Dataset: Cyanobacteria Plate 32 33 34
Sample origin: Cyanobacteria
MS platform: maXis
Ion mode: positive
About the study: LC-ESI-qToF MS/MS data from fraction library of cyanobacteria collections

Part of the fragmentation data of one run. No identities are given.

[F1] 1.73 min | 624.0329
191.9568 2
248.9800 3
287.9466 3
288.9348 2
289.9448 4
291.9403 2
331.0030 2
331.9585 2
351.9594 4
354.9344 2
391.9722 2
393.9721 8
413.9738 8
415.9751 4
455.9830 6
457.9827 4
475.9934 6
477.9875 5
540.0049 13
541.0067 2
558.0181 6
622.0284 100
624.0324 6

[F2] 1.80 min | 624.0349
167.9948 2
227.9220 2
245.9350 2
267.9443 2
285.9510 2
287.9421 3
289.9442 2
291.9375 2
329.9565 4
331.9551 3
351.9602 4
373.9624 3
393.9660 3
395.9623 3
413.9726 4
415.9714 2
416.9629 2
455.9860 6
475.9970 3
477.9896 3
540.0045 14
541.0155 3
558.0110 4
622.0296 100
622.1106 5
624.0440 3

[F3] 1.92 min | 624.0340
212.9163 3
254.9286 3
269.9398 2
274.9339 3
287.9484 3
289.9435 5
290.9281 3
331.9494 7
349.9672 2
351.9666 3
353.9542 6
371.9669 2
373.9671 3
393.9689 10
411.9890 2
413.9778 3
415.9692 2
455.9834 5
475.9928 5
477.9893 7
540.0078 17
540.9998 3
558.0171 3
622.0270 100

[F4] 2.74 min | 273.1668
105.0691 4
107.0827 4
131.0879 3
133.1025 10
135.1186 10
161.0946 10
175.1124 4
179.1077 36
180.1118 4
197.1175 56
198.1178 8
205.0597 4
243.0893 6
271.1474 4
273.1665 100

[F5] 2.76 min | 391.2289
109.1026 5
133.1002 19
134.0599 6
135.1167 8
149.0226 15
153.0520 9
161.0964 7
167.0353 8
179.1081 20
197.1166 100
198.1207 8
227.0859 8
297.1534 8
373.2108 7
389.2137 8
391.2314 68

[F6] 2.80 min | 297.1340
101.0030 6
105.0685 9
179.1085 5
182.9756 9
184.1434 5
219.0997 100
220.1022 29
237.1087 11

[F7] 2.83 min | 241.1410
107.0468 5
133.1018 5
137.0606 5
148.0896 5
153.0598 5
163.1091 5
163.1326 8
187.1129 10
191.1082 5
205.1268 5
241.1423 100

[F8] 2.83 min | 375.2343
109.0674 4
196.1027 4
237.1150 5
257.1107 4
357.1206 4
373.2177 7
375.2346 100

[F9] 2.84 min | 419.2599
165.0984 9
225.1044 9
298.1433 6
331.1837 5
417.1977 11
419.2588 100

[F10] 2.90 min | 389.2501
109.1044 5
137.0596 7
149.0260 6
195.1026 4
213.0929 5
219.1046 3
273.1668 6
311.1212 4
389.2496 100

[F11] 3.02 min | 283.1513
111.0469 5
131.0838 3
137.0596 9
147.0790 6
193.1164 6
203.1437 5
211.1136 5
219.0604 4
249.1491 15
267.1573 6
283.1506 100

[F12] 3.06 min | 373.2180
129.0715 5
133.0640 7
163.0742 8
181.0977 5
191.0732 6
217.1175 8
235.1396 5
273.1810 8
355.1906 7
371.1979 15
373.2186 100

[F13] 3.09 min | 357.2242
75.0269 2
142.1619 3
143.0816 2
157.0993 3
177.0913 2
315.1784 11
316.1752 2
355.1743 2
357.2250 100

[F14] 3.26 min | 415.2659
109.1013 5
135.0779 4
157.0964 2
215.1405 4
237.1281 3
257.1487 3
259.1577 2
269.1602 2
285.0999 4
327.1843 4
335.1664 2
355.1877 6
373.2171 8
413.1806 4
413.2486 5
415.2659 100

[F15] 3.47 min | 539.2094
158.0810 4
199.0967 4
229.1588 6
254.0985 4
257.1230 4
307.1086 7
308.1063 3
309.1041 8
321.1644 10
341.1177 7
537.2216 3
537.2738 4
539.2085 100

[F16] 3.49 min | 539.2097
172.0920 3
199.0967 3
255.1015 4
307.1059 4
321.1649 10
322.1772 3
329.1604 4
341.1163 4
367.1374 6
539.2083 100

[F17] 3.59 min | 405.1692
105.0687 5
119.0828 4
121.0645 39
131.0842 3
133.0640 4
147.0433 9
149.0602 94
150.0618 7
151.0560 3
151.0761 4
157.1199 10
172.0820 2
183.0765 3
185.1341 4
197.0921 4
213.1277 4
214.1297 3
215.0694 2
215.1634 6
223.1103 6
224.1185 3
231.0578 2
241.1252 6
242.1404 2
255.0999 3
257.1169 100
258.1218 16
259.1158 4
269.1165 52
270.1203 24
271.1170 4
387.1529 4
389.1776 4
403.2090 3
405.1678 45

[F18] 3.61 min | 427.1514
142.0742 34
149.1033 21
157.1214 22
185.0967 22
207.1005 24
233.1741 19
235.1328 38
279.1548 40
280.1589 59
348.9871 66
349.1740 37
350.9845 49
387.2332 37
388.2413 27
395.2033 30
407.2988 40
411.2652 34
425.1970 28
425.2446 100
427.1521 83

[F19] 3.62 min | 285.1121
91.0531 3
109.0668 3
109.0867 2
119.0503 3
121.0643 8
122.0681 4
137.0600 19
147.0444 3
149.0596 100
149.0914 3
150.0612 17
151.0625 2
165.0559 6
167.0698 3
265.1786 17
266.1845 7
267.1927 3
285.1123 48

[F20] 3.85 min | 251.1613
109.0665 10
172.1699 5
175.1531 7
189.1293 4
235.1688 21
251.1607 100

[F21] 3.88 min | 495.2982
186.1118 7
231.1783 12
235.0994 23
241.1143 8
251.1619 24
252.1712 11
253.1086 46
254.1122 10
255.1335 6
265.1777 10
267.1277 20
268.1158 13
271.1196 58
272.1251 6
273.1362 5
283.1685 7
285.1373 85
286.1394 14
289.1304 11
303.1466 40
304.1539 9
492.2957 7
493.2097 10
495.3002 100

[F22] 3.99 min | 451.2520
237.1204 100
238.1221 13
451.2524 13

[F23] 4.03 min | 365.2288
145.1004 8
149.0591 5
149.1015 5
159.1159 5
287.1610 6
331.1877 7
363.2131 18
365.2296 100

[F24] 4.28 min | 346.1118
105.0694 3
109.0644 2
111.0440 3
119.0846 7
123.1152 5
129.0730 2
131.0822 4
133.1028 3
137.0599 53
138.0669 5
139.0705 3
147.0777 3
147.1149 5
151.0730 4
161.0940 9
165.0910 5
173.9965 3
175.1104 4
175.1503 3
196.1114 3
213.1643 5
219.1741 8
243.0732 2
249.1843 8
277.1795 100
278.1823 23
295.1896 8
296.1957 7
346.1132 8

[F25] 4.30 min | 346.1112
105.0680 6
111.0429 7
125.0581 11
137.0596 43
137.1337 7
147.1142 10
148.0826 7
151.0774 10
161.0980 16
193.1180 9
203.1805 9
219.1738 20
249.1847 12
277.1787 100
278.1803 29
279.1849 6
295.1934 18
315.1981 8
346.1084 14

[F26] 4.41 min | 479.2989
157.1021 10
161.1300 8
169.1029 10
175.1082 6
175.1347 8
189.1277 8
209.1279 6
225.1633 11
227.1437 5
239.1447 6
240.1477 9
253.1553 14
267.1349 6
273.1492 7
283.0773 7
313.1782 10
332.1911 6
347.2202 6
348.1609 6
363.2174 15
479.3011 100

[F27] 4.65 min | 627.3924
109.1018 5
315.1646 28
316.1670 8
317.2074 49
318.2110 13
331.1302 5
331.1878 100
332.1899 23
333.1737 47
334.1736 14
335.1569 11
335.2171 9
336.2146 5
337.1093 5
339.1870 9
351.1818 29
351.2312 7
352.1892 11
356.1907 4
591.3645 13
609.3850 18
610.3818 8
624.0314 4
627.3916 20

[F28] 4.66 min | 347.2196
121.0647 5
267.1763 8
347.2198 100

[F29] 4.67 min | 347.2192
331.1345 4
347.2188 100

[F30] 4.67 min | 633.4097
269.1115 3
317.2064 21
318.2147 7
319.2214 4
321.1814 12
322.1894 3
337.1063 11
337.1631 4
337.2253 3
339.1903 100
340.1915 34
341.2058 15
355.1769 7

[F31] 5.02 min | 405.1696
91.0559 3
103.0537 3
105.0714 6
121.0639 16
133.0647 14
135.0793 2
147.0442 11
149.0592 100
150.0617 13
165.0557 8
180.0932 4
195.1200 4
198.0995 3
213.1265 12
214.1329 2
223.1092 2
224.1167 3
241.1207 13
257.1172 14
258.1203 3
269.1169 86
270.1198 14
343.1690 5
377.1767 3
387.1608 4
403.2461 2
405.1646 22

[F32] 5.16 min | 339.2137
173.0904 3
301.2154 4
323.1972 9
324.1973 5
337.1037 5
339.2133 100

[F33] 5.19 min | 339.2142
149.0937 4
199.1207 4
275.2003 5
281.1905 4
323.1998 5
337.1706 6
337.2364 9
339.2134 100

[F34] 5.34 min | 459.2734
133.0630 3
135.0791 15
145.0678 3
163.0732 3
173.0962 26
191.1065 100
192.1092 13
235.1304 3
253.1417 4
309.2049 7
323.1643 11
324.1621 3

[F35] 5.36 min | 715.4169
177.0907 11
178.0938 5
192.1098 6
231.1175 5
267.1343 6
273.1441 15
274.1517 7
287.1632 6
291.1595 5
293.2163 6
340.1948 6
341.2093 9
365.2028 8
382.2139 7
383.2126 7
397.2354 9
445.2372 9
447.2507 29
448.2510 17
481.2532 8
501.2966 7
560.2893 5
655.3976 6
713.3251 6
713.4410 100
715.4155 44

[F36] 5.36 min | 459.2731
107.0499 5
131.0826 7
133.0635 8
135.0797 20
144.0570 11
145.1042 5
173.0964 29
191.1060 100
192.1121 20
235.1352 7
309.2098 8
323.1630 18
324.1656 6
457.2731 18

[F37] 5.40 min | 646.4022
254.0946 5
292.1520 35
321.2451 4
333.1496 4
339.1821 3
347.2189 4
348.2215 3
357.1503 4
401.2406 5
494.3179 17
495.3282 7
644.0123 4
644.4172 3
646.4021 100

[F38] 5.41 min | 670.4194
109.1010 28
133.1018 15
215.1418 22
227.1021 20
231.1391 15
249.1452 20
259.1285 12
275.1887 12
341.2196 13
347.2176 17
397.2322 16
655.4037 15
670.4203 100

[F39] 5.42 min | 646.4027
249.1600 5
250.1456 5
292.1511 39
292.2396 6
293.1532 9
351.1603 4
401.2391 7
494.3156 16
495.3267 6
646.4038 100

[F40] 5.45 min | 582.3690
171.0666 6
173.1218 3
199.0889 5
199.1830 5
215.0843 3
227.1788 11
232.0861 6
243.1172 5
287.1447 4
347.1611 4
453.3374 7
469.2352 4
566.4269 11
567.4343 7
579.3215 4
582.3691 100
